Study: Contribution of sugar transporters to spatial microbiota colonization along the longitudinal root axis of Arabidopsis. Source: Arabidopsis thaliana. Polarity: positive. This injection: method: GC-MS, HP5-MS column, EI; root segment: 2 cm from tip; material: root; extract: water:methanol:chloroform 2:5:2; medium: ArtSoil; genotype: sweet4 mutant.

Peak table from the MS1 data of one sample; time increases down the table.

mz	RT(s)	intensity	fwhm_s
423.2	716	1.7e3	2
163.0	716	1.6e3	2
175.0	716	1.5e3	3
145.0	716	1.4e3	2
203.0	716	1.4e3	2
335.1	716	1.3e3	2
157.0	716	3.5e3	2
333.1	716	2.2e3	2
192.0	716	1.9e3	2
144.0	716	1.8e3	2
219.0	717	1.7e3	2
218.1	717	3.1e3	3
155.0	719	3.2e3	3
227.1	719	8.2e3	2
344.2	719	5.8e3	1
154.0	719	2.6e3	2
211.9	719	2.1e3	4
213.0	719	1.5e3	3
139.0	719	1.5e3	2
363.0	719	1.5e3	2
301.1	719	3.2e3	2
129.0	719	3.2e3	7
253.0	719	1.5e3	4
283.0	720	3.6e3	3
211.0	720	9.9e3	4
243.0	720	1.5e3	9
217.1	721	6.9e3	4
204.0	721	1.8e3	2
189.0	721	1.7e3	3
233.0	721	1.4e3	2
157.0	721	4.0e3	2
156.0	721	4.4e3	2
328.1	722	1.4e3	2
327.1	722	3.6e3	1
254.0	722	1.7e3	2
179.0	723	1.5e3	2
244.1	725	2.9e3	4
219.0	725	1.4e3	4
292.0	726	1.7e3	2
216.1	727	1.9e3	2
186.0	727	1.9e3	2
188.0	727	1.7e3	2
159.0	728	2.6e3	2
142.1	728	5.9e3	2
70.0	728	3.0e3	2
453.1	728	1.4e3	1
66.9	729	2.4e3	5
220.0	730	1.8e3	2
114.0	730	3.2e3	2
203.1	730	2.7e3	2
321.1	730	2.2e3	2
155.0	730	1.5e3	3
160.0	730	1.3e3	2
218.1	731	1.2e4	2
100.0	731	1.1e4	2
133.0	731	1.1e4	2
101.0	731	3.9e3	3
221.1	731	3.6e3	2
174.0	731	3.6e3	2
274.1	731	3.2e3	2
113.0	731	3.0e3	2
85.0	731	2.8e3	2
202.0	731	2.2e3	2
214.0	731	1.7e3	2
99.0	731	1.7e3	2
153.9	731	1.6e3	2
244.1	731	1.5e3	2
97.9	731	1.4e3	3
216.0	731	1.4e3	2
204.1	731	8.3e3	2
363.1	731	8.1e3	2
258.1	731	7.5e3	2
140.0	731	4.0e3	2
245.1	731	3.9e3	2
219.1	731	3.8e3	2
320.1	731	3.2e3	2
112.0	731	1.9e3	2
190.0	731	1.8e3	2
189.0	731	1.5e3	3
172.0	731	1.5e3	2
159.0	731	1.5e3	2
141.0	731	1.4e3	2
217.1	731	7.6e3	2
173.0	732	1.8e3	2
201.0	732	1.8e3	2
316.1	732	1.4e3	1
267.1	733	6.9e3	2
223.1	733	5.3e3	2
262.1	734	8.9e3	2
193.0	734	3.9e3	2
282.0	734	1.9e3	2
110.1	736	1.2e4	2
192.1	736	1.0e4	2
108.0	736	6.7e3	2
136.1	736	4.6e3	2
93.0	736	3.4e3	2
109.1	736	3.0e3	2
193.1	736	2.4e3	2
185.1	737	1.2e4	2
83.1	737	8.7e3	2
82.0	737	7.2e3	2
94.1	737	6.0e3	2
81.0	737	5.3e3	2
80.0	737	5.2e3	3
95.0	737	3.7e3	2
62.0	737	3.6e3	2
63.0	737	2.5e3	3
145.0	737	2.0e3	2
65.0	737	1.5e3	3
97.1	737	6.5e3	2
67.0	737	5.2e3	3
170.1	737	4.5e3	2
122.1	737	4.2e3	2
68.0	737	2.2e3	2
121.0	737	1.7e3	2
216.1	740	6.1e3	2
218.1	740	2.9e3	2
141.0	740	1.7e3	2
231.1	740	4.1e3	2
303.1	740	2.9e3	2
172.0	740	2.4e3	1
114.0	740	1.8e3	2
213.1	740	1.7e3	3
219.0	740	1.4e3	2
217.1	740	4.7e3	2
333.1	741	1.9e3	1
201.0	741	1.5e3	3
229.1	741	1.5e3	2
197.1	741	3.1e3	2
204.0	741	3.0e3	2
86.0	741	3.2e3	2
286.1	741	2.1e3	2
89.0	741	2.8e3	3
397.2	742	7.7e3	2
377.2	742	5.8e3	2
84.0	742	2.3e3	2
246.0	742	1.4e3	2
129.0	743	5.3e3	2
117.0	743	1.2e4	2
215.0	743	1.3e3	2
132.0	743	6.0e3	2
257.2	743	1.1e4	2
145.0	743	2.6e3	2
211.0	744	3.3e3	3
283.0	744	1.9e3	3
214.2	746	9.2e3	2
116.0	746	2.7e3	2
323.1	747	1.9e3	2
189.0	748	4.3e3	2
174.0	748	1.3e3	3
403.2	748	3.5e3	2
341.0	748	1.7e3	2
326.1	748	2.8e3	1
271.1	749	2.1e3	2
232.0	750	2.1e3	2
266.9	750	1.6e3	2
221.0	750	5.9e3	4
281.0	750	5.0e3	2
66.9	750	2.5e3	5
222.0	750	1.9e3	4
415.0	750	1.8e3	3
83.0	750	1.7e3	3
401.0	750	3.4e3	2
326.9	750	1.7e3	4
231.1	750	6.9e3	2
205.0	750	3.5e3	2
335.1	750	2.1e3	2
333.1	750	1.6e3	2
401.9	750	1.6e3	2
292.1	750	1.3e3	1
219.0	750	1.6e3	2
157.0	751	1.4e3	3
66.9	752	2.2e3	6
306.1	753	1.4e3	2
217.1	753	3.6e3	4
243.1	753	2.4e3	3
307.1	758	4.3e3	2
275.1	758	2.8e3	2
217.1	758	8.5e3	4
245.1	758	8.4e3	3
205.0	759	2.1e3	4
171.0	759	1.7e3	2
101.0	760	3.3e3	3
363.1	760	2.3e3	2
133.0	760	1.2e4	2
100.0	760	1.2e4	2
202.0	760	1.0e4	2
258.1	760	8.4e3	2
159.0	760	8.1e3	2
189.0	760	7.2e3	2
190.0	760	5.2e3	2
215.1	760	5.0e3	2
333.1	760	4.4e3	2
114.0	760	4.3e3	2
348.1	760	4.1e3	2
203.0	760	4.0e3	2
243.1	760	3.9e3	2
216.1	760	3.6e3	2
102.0	760	3.4e3	2
172.0	760	3.1e3	2
